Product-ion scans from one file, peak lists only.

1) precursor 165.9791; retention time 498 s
Peak m/z | height
134.007 | 150
165.979 | 1000
